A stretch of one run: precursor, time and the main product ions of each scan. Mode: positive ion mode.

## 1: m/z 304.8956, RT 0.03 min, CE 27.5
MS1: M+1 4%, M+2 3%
90.9773 100
97.0070 5

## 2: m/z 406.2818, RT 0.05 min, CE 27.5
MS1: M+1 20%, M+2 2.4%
164.9210 100
185.0813 68
280.8372 34
97.0077 32
117.8358 32
205.8411 31
247.9191 30
135.8261 26

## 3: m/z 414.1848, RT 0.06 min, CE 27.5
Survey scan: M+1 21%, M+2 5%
65.9790 100
327.0787 23
90.9773 21
97.0086 16
97.0054 14
220.9344 11
369.1267 10
323.1819 10
193.1559 9
244.1014 8

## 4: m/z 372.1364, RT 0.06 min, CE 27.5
90.9773 100
98.9848 76
97.0077 63
174.9921 53
327.0789 48
345.2943 24
153.9752 24
69.0727 23
162.8057 22
125.0101 21

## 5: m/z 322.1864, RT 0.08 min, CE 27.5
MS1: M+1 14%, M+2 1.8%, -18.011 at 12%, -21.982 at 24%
66.0225 100
187.0972 20
97.0061 18
303.8980 11
192.9716 10
202.2217 9
128.9541 9
70.0837 9
187.9629 9
178.9287 8

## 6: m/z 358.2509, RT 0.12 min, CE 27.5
164.9207 100
91.0548 88
222.8793 59
149.0236 39
97.0083 28
215.0838 26
90.9773 14
97.0054 13
232.9074 12
209.0814 11

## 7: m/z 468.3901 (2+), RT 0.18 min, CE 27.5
89.0603 100
133.0864 86
66.3859 84
283.1751 77
128.9538 46
177.1128 46
66.3878 36
97.0084 35
164.9208 25
196.9618 18

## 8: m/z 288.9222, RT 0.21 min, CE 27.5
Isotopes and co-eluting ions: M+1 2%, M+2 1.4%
90.9773 100
220.9349 16
65.9937 7
65.9918 5

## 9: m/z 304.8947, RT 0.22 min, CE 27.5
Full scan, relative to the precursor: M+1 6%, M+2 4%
90.9773 100

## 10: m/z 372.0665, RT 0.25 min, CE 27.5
98.9848 100
97.0087 90
327.0785 73
174.9927 61
82.9457 45
90.9772 38
343.3428 33
272.2877 33
340.8889 32
179.2062 29

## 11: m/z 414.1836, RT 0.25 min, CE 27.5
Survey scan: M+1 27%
90.9773 100
327.0784 96
97.0065 87
164.9206 58
209.8260 36
334.8203 35
88.1128 34
204.1967 33
80.9486 33
297.9435 32

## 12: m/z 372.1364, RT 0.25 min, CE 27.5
98.9848 100
90.9773 78
97.0084 76
174.9925 69
158.9639 33
327.0785 27
283.0060 27
82.9456 26
299.8963 24
370.1975 22

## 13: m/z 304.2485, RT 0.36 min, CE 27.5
90.9773 100
111.1173 35
97.0081 25
164.9206 11
253.2952 8
160.9010 7
223.9874 7
93.0158 7
65.0855 7
69.0707 7

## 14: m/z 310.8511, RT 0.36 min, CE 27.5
164.9209 100
97.0066 9

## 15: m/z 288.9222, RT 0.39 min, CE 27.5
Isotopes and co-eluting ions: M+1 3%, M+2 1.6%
90.9773 100
220.9350 19
65.9955 12

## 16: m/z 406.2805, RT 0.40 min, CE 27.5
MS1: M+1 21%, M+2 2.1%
164.9209 100
185.0815 77
97.0089 64
97.0057 62
222.8799 41
90.9773 37
299.0619 36
177.1986 32
169.9843 31
271.8498 31

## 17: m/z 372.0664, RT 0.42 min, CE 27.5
97.0072 100
98.9847 77
327.0787 73
174.9925 68
90.9772 54
107.9672 34
252.8099 31
84.1178 29
289.6804 28
181.9591 28

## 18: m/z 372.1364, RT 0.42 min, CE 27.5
97.0060 100
327.0786 94
98.9847 92
90.9773 80
174.9926 61
251.0015 40
112.1362 34
328.8556 32
303.7400 30
243.2052 29

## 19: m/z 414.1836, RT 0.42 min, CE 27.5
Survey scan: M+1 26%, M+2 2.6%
97.0069 100
327.0785 83
369.1261 60
90.9773 35
264.2481 33
318.8721 30
211.8308 26
77.8723 25

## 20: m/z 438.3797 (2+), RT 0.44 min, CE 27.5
133.0862 100
239.1493 80
65.8074 80
89.0603 61
164.9207 39
232.9084 15
90.9774 15
177.1126 15
65.8055 14
97.0058 14

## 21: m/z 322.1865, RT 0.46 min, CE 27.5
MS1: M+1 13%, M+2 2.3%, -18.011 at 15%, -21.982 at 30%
66.0495 100
97.0077 30
187.0966 14
164.9207 10
107.9673 10
157.0496 10
252.8181 9
119.0583 8
89.9227 8
92.0647 7

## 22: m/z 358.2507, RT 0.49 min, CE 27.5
164.9209 100
91.0548 98
65.9250 83
65.9270 62
149.0235 56
97.0067 47
215.0834 36
222.8800 27
275.1402 21
90.9772 16

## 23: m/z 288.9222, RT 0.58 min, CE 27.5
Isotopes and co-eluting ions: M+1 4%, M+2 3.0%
90.9773 100
65.8842 16
220.9348 15

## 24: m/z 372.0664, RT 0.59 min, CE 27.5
97.0072 100
98.9848 64
327.0786 62
251.0008 47
346.2610 40
315.1104 40
298.0786 36
174.9923 33
189.1057 32
132.1099 32

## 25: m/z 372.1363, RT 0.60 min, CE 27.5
97.0083 100
98.9847 64
90.9772 61
327.0785 49
174.9926 48
66.9833 26
78.0625 26
236.7974 24
224.8000 22
72.9247 21

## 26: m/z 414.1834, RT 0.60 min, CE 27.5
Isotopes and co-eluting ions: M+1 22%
327.0781 100
97.0064 100
90.9772 65
164.9207 55
80.9486 51
222.0216 31
339.3488 30
259.9846 29
305.2958 29
302.1459 29

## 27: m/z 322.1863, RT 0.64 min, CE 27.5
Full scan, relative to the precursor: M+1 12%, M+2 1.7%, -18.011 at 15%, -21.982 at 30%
187.0966 100
97.0070 89
180.8950 66
157.0503 63
143.0704 59
107.9674 56
305.3275 55
202.1662 54
277.1895 51
175.9084 50

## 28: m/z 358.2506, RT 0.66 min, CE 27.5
91.0549 100
164.9208 92
149.0236 42
222.8796 33
215.0839 26
97.0087 19
232.9083 15
97.0060 12
240.9731 11
296.8491 11

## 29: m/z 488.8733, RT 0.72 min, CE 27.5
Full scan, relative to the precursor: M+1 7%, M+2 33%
80.9486 100
256.8216 48
97.0061 45
254.8237 38
89.0604 29
196.8656 27
198.8630 24
426.4772 23
272.0412 23
51.0109 22

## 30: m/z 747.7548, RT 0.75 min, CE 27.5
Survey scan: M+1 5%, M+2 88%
372.7385 100
374.7355 86
370.7411 33
376.7327 21
97.0064 11
425.7416 10
427.7401 8
256.8209 7
80.9485 7
485.2617 5

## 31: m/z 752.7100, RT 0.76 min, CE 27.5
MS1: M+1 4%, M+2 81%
256.8212 100
432.6946 64
216.9230 52
80.9485 52
430.6976 50
254.8241 49
206.8943 42
258.8183 34
208.8913 31
218.9199 30

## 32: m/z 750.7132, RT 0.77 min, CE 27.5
216.9230 100
226.9518 60
254.8241 41
80.9485 31
256.8210 30
206.8942 27
430.6974 21
264.8528 18
342.8691 16
196.8655 15

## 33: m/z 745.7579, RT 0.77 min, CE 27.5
66.0857 100
372.7378 39
370.7414 38
97.0080 35
216.9231 30
66.0888 26
374.7366 23
66.0875 23
218.9198 21
80.9486 20

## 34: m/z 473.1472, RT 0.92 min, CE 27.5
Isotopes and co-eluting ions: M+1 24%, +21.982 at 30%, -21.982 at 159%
473.1475 100
409.1758 37
417.0849 7
59.0500 2
97.0080 2
80.9485 2
205.0243 2
409.2035 1

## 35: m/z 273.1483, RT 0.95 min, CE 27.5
181.0890 100
97.0072 90
255.1746 90
229.1220 77
96.9224 75
74.0972 63
180.0810 54
90.9773 51

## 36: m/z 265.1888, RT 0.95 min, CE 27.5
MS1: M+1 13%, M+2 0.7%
265.1892 100
181.0652 2
80.9486 2
191.1049 1
73.0656 1

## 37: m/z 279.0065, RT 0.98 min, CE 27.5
149.0236 100
219.0573 19
57.0708 18
209.0813 17
191.0706 13
80.9485 12
87.0811 7
59.0500 5
167.0340 5
97.0073 4

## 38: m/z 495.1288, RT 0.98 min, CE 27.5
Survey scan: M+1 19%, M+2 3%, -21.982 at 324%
495.1298 100
97.0085 12
80.9486 6
55.0144 6
322.3424 4
153.0175 3
308.0299 3
457.3541 3

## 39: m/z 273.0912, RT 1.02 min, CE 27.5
273.0916 100
66.0347 15
66.0327 12
196.1418 11
255.1752 6
181.0889 6
97.0093 5
97.0061 4
90.9773 4
180.0811 4

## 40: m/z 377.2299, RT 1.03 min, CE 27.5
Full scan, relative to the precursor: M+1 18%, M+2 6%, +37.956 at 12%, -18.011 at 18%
377.2308 100
82.9456 14
80.9486 12
97.0062 7
97.0092 5
364.0738 4
195.1231 4
355.2827 4
351.3726 3
198.8621 3

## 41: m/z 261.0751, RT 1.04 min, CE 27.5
82.9457 100
173.0967 74
97.0068 66
174.9529 44
80.9486 43
176.9502 43
243.1009 32
89.0605 24
82.9478 22
181.8160 22

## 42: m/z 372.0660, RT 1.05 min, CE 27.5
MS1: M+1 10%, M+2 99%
98.9847 100
174.9926 81
251.0008 26
159.0420 14
327.0787 12
97.0057 12
74.0972 11
80.9487 11
97.0087 8
196.8654 8

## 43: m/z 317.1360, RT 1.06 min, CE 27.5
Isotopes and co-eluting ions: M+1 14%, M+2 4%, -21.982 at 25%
317.1364 100
80.9486 30
82.9456 18
245.0786 5
155.0707 4
97.0081 4
198.8624 3
140.9038 2
306.7388 2
140.8148 2

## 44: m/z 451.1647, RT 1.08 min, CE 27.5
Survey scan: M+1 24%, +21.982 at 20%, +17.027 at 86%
331.1310 100
80.9486 61
395.1036 46
377.0917 41
433.1533 41
97.0073 38
387.1930 37
165.0314 26
175.0159 19
339.0400 14

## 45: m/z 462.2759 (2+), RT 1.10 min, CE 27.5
119.0860 100
120.0893 59
135.0808 20
136.0841 15
121.0927 14
417.2184 8
66.0283 6
66.0303 5

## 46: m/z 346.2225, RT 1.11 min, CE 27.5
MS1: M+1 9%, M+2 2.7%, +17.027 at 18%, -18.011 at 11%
98.9848 100
172.9561 58
97.0065 55
174.9928 53
286.1265 45
174.9532 40
176.9898 40
82.9456 39
97.0092 35
135.9213 32

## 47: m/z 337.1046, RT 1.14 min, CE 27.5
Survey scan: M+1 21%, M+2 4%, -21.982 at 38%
337.1052 100
80.9485 13
97.0062 11
82.9456 9
137.0450 3
295.8218 3
90.9771 3
149.0512 3
51.9857 3
106.9326 3

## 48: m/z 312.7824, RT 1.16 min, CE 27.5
91.0549 100
80.9486 94
149.0238 29
138.9066 9
196.8655 7
97.0083 6
159.0211 5
215.0839 5
209.0811 5

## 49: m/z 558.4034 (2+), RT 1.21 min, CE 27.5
89.0603 100
256.8207 65
97.0071 60
80.9485 52
133.0862 49
254.8238 35
196.8653 31
145.1225 29
258.8188 28
147.1017 24

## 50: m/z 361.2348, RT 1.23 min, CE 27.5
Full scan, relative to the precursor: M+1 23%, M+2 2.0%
361.2353 100
129.0186 9
185.0812 6
97.0066 2
164.9207 2
80.9485 1
105.0340 1
216.0607 1
236.1887 1
224.8762 1

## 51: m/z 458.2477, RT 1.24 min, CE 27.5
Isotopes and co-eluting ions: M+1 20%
65.9795 100
357.1274 91
222.8793 59
80.9486 44
164.9207 40
97.0061 22
224.8762 22
417.1857 20
282.8362 20
206.8947 18

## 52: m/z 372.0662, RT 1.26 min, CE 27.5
80.9485 100
97.0065 77
98.9848 72
327.0784 46
115.9221 31
354.2123 28
77.9095 26
82.9457 26
214.9945 25
99.0260 24

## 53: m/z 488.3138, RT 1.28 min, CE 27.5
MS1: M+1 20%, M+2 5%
102.1283 100
80.9486 18
97.0064 11
226.9520 5
158.9646 5
216.9236 4

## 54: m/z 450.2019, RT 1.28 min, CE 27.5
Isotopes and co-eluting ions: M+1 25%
409.1758 100
80.9486 7

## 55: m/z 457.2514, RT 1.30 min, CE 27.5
65.9901 100
97.0073 32
356.1318 23
80.9485 21
164.9205 18
300.0692 11
82.9454 10
185.8190 9
316.3887 9
222.8801 9

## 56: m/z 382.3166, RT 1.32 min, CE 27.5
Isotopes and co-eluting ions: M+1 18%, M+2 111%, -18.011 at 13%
65.9502 100
80.9485 64
103.0760 53
97.0061 27
65.9522 24
164.9208 17
198.8628 15
228.2780 13
138.9067 11
193.2009 10

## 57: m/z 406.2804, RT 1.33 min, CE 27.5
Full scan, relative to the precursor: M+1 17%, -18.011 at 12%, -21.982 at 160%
164.9209 100
222.8794 71
97.0079 34
333.1367 33
80.9485 32
185.0813 28
82.9456 26
332.1355 16
90.9772 15
389.1986 15

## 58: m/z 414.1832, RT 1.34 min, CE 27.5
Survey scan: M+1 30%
97.0068 100
80.9486 97
327.0788 94
313.1199 83
82.9457 74
103.0760 71
90.9773 67
180.8943 61
190.9631 45
406.7913 45

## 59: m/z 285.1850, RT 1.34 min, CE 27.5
164.9208 100
80.9486 66
90.9773 28
85.0654 25
225.1279 10
97.0088 7
222.9694 5
95.0862 5
63.0005 5
267.1747 4

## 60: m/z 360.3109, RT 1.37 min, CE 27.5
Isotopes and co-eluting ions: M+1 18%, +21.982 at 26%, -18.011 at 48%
164.9209 100
97.0079 38
80.9486 26
224.8771 25
135.1171 19
355.2000 16
83.8923 16
213.8268 15
250.0688 14
103.9906 14

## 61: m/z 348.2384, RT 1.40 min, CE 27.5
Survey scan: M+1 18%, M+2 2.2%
164.9208 100
222.8794 32
97.0074 24
82.9456 12
96.9224 10
245.9522 9
231.0979 9
324.3631 8
321.6987 8
301.9587 8

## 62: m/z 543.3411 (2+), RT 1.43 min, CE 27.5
105.0704 100
133.0862 27
89.0603 24
97.0083 21
164.9206 18
485.0631 15
177.1123 15
97.0052 11
77.5985 7
423.2912 7

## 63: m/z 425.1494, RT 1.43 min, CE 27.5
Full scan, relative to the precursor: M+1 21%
306.8519 100
90.9773 97
220.9346 76
164.9210 48
97.0075 42
425.1482 24
357.1489 23
372.2762 17
294.9667 16
205.2206 16

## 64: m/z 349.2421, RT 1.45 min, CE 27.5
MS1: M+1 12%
164.9207 100
66.0985 56
222.8793 44
97.0085 13
82.9456 12
80.9485 8
96.9223 8
340.2016 6
119.0507 5
90.9769 5

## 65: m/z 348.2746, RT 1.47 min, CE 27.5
164.9209 100
65.9302 70
222.8793 43
97.0089 12
80.9486 12
97.0057 9
82.9456 9
231.0981 6
182.1643 6
271.9855 6

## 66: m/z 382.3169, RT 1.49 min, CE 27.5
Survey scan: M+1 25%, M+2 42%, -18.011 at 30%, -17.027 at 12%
80.9485 100
97.0077 88
164.9210 85
59.0500 58
366.2254 28
122.0352 25
93.0222 24

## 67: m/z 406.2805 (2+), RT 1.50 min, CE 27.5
222.8796 100
164.9210 99
66.0544 74
66.0564 68
97.0064 39
185.0811 38
80.9486 31
280.8375 27
90.9771 19
782.0544 15

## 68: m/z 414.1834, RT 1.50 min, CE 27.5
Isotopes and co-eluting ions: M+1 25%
327.0787 100
97.0073 91
80.9486 57
82.9457 56
90.9773 46
164.9209 43
369.1254 33

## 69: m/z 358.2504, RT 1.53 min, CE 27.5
91.0548 100
164.9209 81
149.0237 58
222.8794 40
215.0831 30
97.0086 29
275.1412 22
97.0059 20
279.1304 16
78.9865 16

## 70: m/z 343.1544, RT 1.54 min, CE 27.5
163.0756 100
105.0340 43
80.9486 38
66.0302 23
90.9773 17
164.9209 16
97.0074 7
240.2326 7
216.9229 4

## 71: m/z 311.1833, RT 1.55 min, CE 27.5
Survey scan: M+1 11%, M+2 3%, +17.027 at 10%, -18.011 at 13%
311.1832 100
164.9209 73
97.0066 22
209.1179 15
106.9510 10
237.1128 10
57.0708 9
199.7732 8
174.0961 7
276.0792 7

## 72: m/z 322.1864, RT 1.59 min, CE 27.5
97.0070 100
80.9485 40
164.9207 40
187.0972 35
180.8945 35
188.7821 32
265.1712 31
160.8006 31
195.7834 30
161.0809 30

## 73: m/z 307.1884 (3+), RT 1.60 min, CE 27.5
164.9208 100
307.1887 48
66.0715 17
97.0069 6
180.8948 6
220.1781 4

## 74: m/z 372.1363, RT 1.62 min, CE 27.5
97.0069 100
174.9925 95
98.9848 59
327.0778 51
62.0532 32
177.0945 29
51.0522 28
60.0047 27

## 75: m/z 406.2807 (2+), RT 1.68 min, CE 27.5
66.0549 100
164.9209 51
222.8795 27
185.0814 22
97.0087 15
280.8386 13
82.9456 12
279.0483 11
586.0464 11
90.9775 11

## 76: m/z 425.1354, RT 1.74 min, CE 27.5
357.1476 100
66.0371 40
220.9351 27
90.9773 26
306.8529 14
164.9209 13
97.0060 8
365.1949 5
253.2862 4
89.0605 4

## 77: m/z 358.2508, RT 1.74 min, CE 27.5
91.0549 100
149.0237 35
164.9209 32
222.8794 16
97.0076 12
215.0835 10
191.0705 10
187.1811 7
275.1422 6
209.0813 6

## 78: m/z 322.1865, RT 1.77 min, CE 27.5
97.0065 100
187.0970 74
195.1991 38
208.1339 37
89.1081 33
164.9203 32
107.9673 31
89.0604 30
107.1175 30

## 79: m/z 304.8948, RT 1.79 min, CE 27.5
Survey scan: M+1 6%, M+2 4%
90.9773 100
97.0063 6
97.0092 5

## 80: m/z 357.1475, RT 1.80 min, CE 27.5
357.1474 100
90.9773 57
220.9349 45
97.0069 16
164.9209 10
329.1432 6
180.8950 6
117.9791 6
77.0765 5
58.0549 5

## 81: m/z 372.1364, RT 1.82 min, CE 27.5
97.0086 100
327.0786 76
90.9773 68
174.9928 64
98.9847 62
80.9486 34
349.3020 31
82.9457 31
73.0292 27
210.8096 26

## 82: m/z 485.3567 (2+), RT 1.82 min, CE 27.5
89.0603 100
133.0862 98
177.1125 44
97.0063 20
199.1255 15
164.9207 14
149.1175 14
85.1019 14
71.0863 13
221.1386 10

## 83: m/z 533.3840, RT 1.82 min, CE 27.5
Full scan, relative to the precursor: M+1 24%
363.3114 100
89.0603 81
133.0863 73
97.0059 65
408.3685 64
97.0091 57
306.8515 41
396.2703 41
195.1230 37
144.8844 36

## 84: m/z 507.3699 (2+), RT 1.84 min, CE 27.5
133.0862 100
89.0603 88
177.1123 46
71.0863 28
97.0080 24
306.8525 24
155.0994 23
87.0447 17
371.1630 16
149.1175 15

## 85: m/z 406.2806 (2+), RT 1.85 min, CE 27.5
65.7571 100
164.9211 34
222.8796 34
185.0812 29
97.0064 29
80.9487 10
117.0213 8
125.8939 8
759.6441 8
259.1535 8

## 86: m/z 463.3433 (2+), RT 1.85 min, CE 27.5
133.0863 100
89.0604 96
65.7484 47
177.1124 42
71.0863 26
65.7465 18
85.1019 16
87.0447 15
97.0060 15
199.1255 13

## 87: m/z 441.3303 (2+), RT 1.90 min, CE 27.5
133.0862 100
89.0604 92
177.1125 42
66.0289 39
71.0863 32
90.9773 25
158.9644 22
149.1176 16
85.1019 15
124.0809 14

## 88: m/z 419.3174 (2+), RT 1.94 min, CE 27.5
133.0862 100
89.0604 86
65.7123 57
177.1125 48
71.0863 36
65.7103 29
164.9209 21
149.1175 21
85.1019 21
124.0810 15

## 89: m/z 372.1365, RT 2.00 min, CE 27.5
65.9919 100
269.2676 62
97.0081 33
98.9848 26
327.0785 23
268.2641 20
174.9924 18
97.0051 13
65.9900 13
52.0024 10

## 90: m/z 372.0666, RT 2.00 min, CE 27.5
269.2677 100
174.9924 40
98.9849 36
97.0063 28
327.0779 27
82.9457 21
97.0091 15
308.6643 13
136.0434 10

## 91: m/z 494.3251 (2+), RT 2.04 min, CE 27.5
184.0737 100
232.9084 6
290.8672 5
164.9207 5

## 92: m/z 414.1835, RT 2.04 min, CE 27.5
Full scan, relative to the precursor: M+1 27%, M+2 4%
327.0795 100
97.0077 84
90.9775 61
80.9487 55
102.1285 40
82.9457 40
369.1266 39
293.0768 30
219.2428 28
132.9409 27

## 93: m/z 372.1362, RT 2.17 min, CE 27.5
97.0066 100
327.0790 88
174.9924 84
98.9848 67
90.9772 58
269.2675 48
66.9496 39
324.7243 37
97.0095 37
235.0509 36

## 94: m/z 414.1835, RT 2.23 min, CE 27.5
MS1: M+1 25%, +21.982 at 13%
97.0075 100
327.0788 97
90.9773 69
369.1254 65
80.9486 58
387.1361 29
372.9170 21
95.9721 20
60.9660 19
167.1716 19

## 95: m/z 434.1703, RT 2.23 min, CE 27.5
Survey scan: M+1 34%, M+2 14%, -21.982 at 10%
66.0575 100
97.0084 25
164.9207 22
306.8525 18
222.8796 16
223.0644 10
115.8851 8
111.9651 7

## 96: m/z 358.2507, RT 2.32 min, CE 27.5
91.0549 100
164.9209 100
149.0237 63
222.8799 43
215.0836 34
97.0074 31
253.1957 31
275.1418 25
313.2158 23
191.0704 13

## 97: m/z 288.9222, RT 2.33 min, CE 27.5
90.9773 100
220.9350 19
97.0085 4

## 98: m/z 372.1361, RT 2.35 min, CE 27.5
327.0779 100
98.9848 83
174.9926 82
90.9773 66
97.0087 66
97.0057 53
82.9457 33
246.7903 31
71.0300 30
103.9156 30

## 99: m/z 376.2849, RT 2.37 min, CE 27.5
164.9209 100
97.0070 88
253.1953 84
222.8794 34
313.2170 31
127.1349 17
180.8954 16
191.1947 15
65.9899 14
54.9323 14

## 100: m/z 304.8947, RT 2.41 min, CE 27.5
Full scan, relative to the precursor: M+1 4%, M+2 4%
90.9773 100
97.0062 9

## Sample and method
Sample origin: Homo sapiens
Mass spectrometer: Thermo Q Exactive Orbitrap
Sample: material: Adipocyte spheroids; extract: ACN phase; time: day 12; treatment: adipogenic differentiation cocktail; method: ACN phase; reversed phase C18; positive mode; strain: TERT-hWA
Study: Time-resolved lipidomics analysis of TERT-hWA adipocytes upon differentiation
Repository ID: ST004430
